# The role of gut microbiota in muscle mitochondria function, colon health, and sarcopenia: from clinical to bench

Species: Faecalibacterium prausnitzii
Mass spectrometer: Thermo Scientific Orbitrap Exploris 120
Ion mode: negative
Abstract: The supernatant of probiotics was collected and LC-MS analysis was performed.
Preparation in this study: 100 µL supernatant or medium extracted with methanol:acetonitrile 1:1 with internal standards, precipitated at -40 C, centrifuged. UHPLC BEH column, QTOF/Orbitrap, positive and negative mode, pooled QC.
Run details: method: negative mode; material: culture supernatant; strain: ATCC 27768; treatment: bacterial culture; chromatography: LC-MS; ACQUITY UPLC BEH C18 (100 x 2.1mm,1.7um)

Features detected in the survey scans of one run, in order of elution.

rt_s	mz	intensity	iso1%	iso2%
146	143.0	6.4e5	-	-
146	534.3	3.6e5	-	-
146	320.2	2.4e5	-	-
147	101.0	2.1e6	-	-
147	600.3	1.9e6	31	-
147	215.1	1.6e6	-	-
147	381.1	3.1e5	-	-
147	416.2	2.7e5	-	-
147	266.1	1.5e5	-	-
148	450.2	2.2e6	18	-
148	210.1	1.8e6	12	-
148	401.2	1.4e6	19	-
148	477.2	1.4e6	24	-
148	304.1	9.2e5	-	-
148	272.2	7.9e5	-	-
148	604.3	7.2e5	36	-
148	487.2	7.2e5	-	-
148	290.1	6.4e5	-	-
148	263.1	6.2e5	-	-
148	669.3	6.2e5	-	-
148	359.1	5.9e5	-	-
148	619.3	4.8e5	-	-
148	473.2	4.5e5	-	-
148	532.2	4.1e5	-	-
148	407.2	3.6e5	-	-
148	500.3	3.6e5	-	-
148	307.1	3.4e5	-	-
148	699.4	3.2e5	-	-
148	170.1	7.0e5	-	-
148	677.3	4.2e5	-	-
148	309.1	3.2e5	-	-
148	774.4	2.5e5	-	-
148	182.1	1.6e5	-	-
149	519.3	1.4e6	28	-
149	687.3	7.6e5	34	21
149	469.2	7.1e5	-	-
149	199.1	6.7e5	-	-
149	496.3	5.7e5	34	-
149	200.1	3.8e5	-	-
149	772.4	2.6e5	-	-
149	153.1	2.3e5	-	-
149	566.3	2.0e5	-	-
149	102.0	1.4e5	-	-
150	214.1	2.1e6	-	-
150	116.1	1.2e6	-	-
150	196.1	1.1e6	-	-
150	255.2	6.3e5	21	-
150	218.1	5.6e5	-	-
150	419.2	4.9e5	-	-
150	585.3	4.5e5	-	-
150	432.2	4.5e5	-	-
150	535.2	4.0e5	-	-
150	125.0	2.4e5	-	-
150	691.3	1.8e5	51	-
150	575.3	1.8e5	-	-
150	129.0	1.4e5	-	-
150	509.3	1.3e5	-	-
150	429.2	1.5e6	16	-
150	715.4	1.3e6	37	-
150	570.3	1.2e6	31	-
150	560.2	1.2e6	32	16
150	554.3	1.1e6	31	-
150	174.1	1.1e6	-	-
150	371.2	1.1e6	-	-
150	141.0	7.2e5	-	-
150	503.3	6.0e5	-	-
150	662.3	4.5e5	-	-
150	655.3	2.9e5	40	-
150	641.3	2.4e5	-	-
150	645.3	2.3e5	-	-
150	657.3	2.0e5	-	-
150	82.8	1.4e5	-	-
151	163.1	2.7e6	-	-
151	274.1	2.4e6	20	-
151	611.3	1.7e6	36	-
151	247.1	1.2e6	-	-
151	479.2	9.9e5	-	-
151	800.5	7.0e5	53	-
151	602.3	5.2e5	-	-
151	564.3	3.5e5	-	-
151	959.5	1.9e5	-	-
151	958.5	1.9e5	-	-
152	249.1	2.5e6	-	-
152	223.1	1.8e6	-	-
152	767.5	1.0e6	37	-
152	726.4	8.9e5	-	-
152	205.1	6.3e5	-	-
152	390.2	6.2e5	-	-
152	293.2	2.1e5	-	-
152	825.5	2.1e5	-	-
152	446.2	1.6e5	-	-
152	88.0	1.9e6	-	-
152	260.1	9.4e5	-	-
152	336.2	5.7e5	-	-
152	588.3	3.9e5	-	-
152	784.4	1.6e5	-	-
153	675.3	1.9e5	-	-
153	433.2	1.7e5	-	-
153	301.1	1.6e5	-	-
154	180.1	1.7e6	9	-
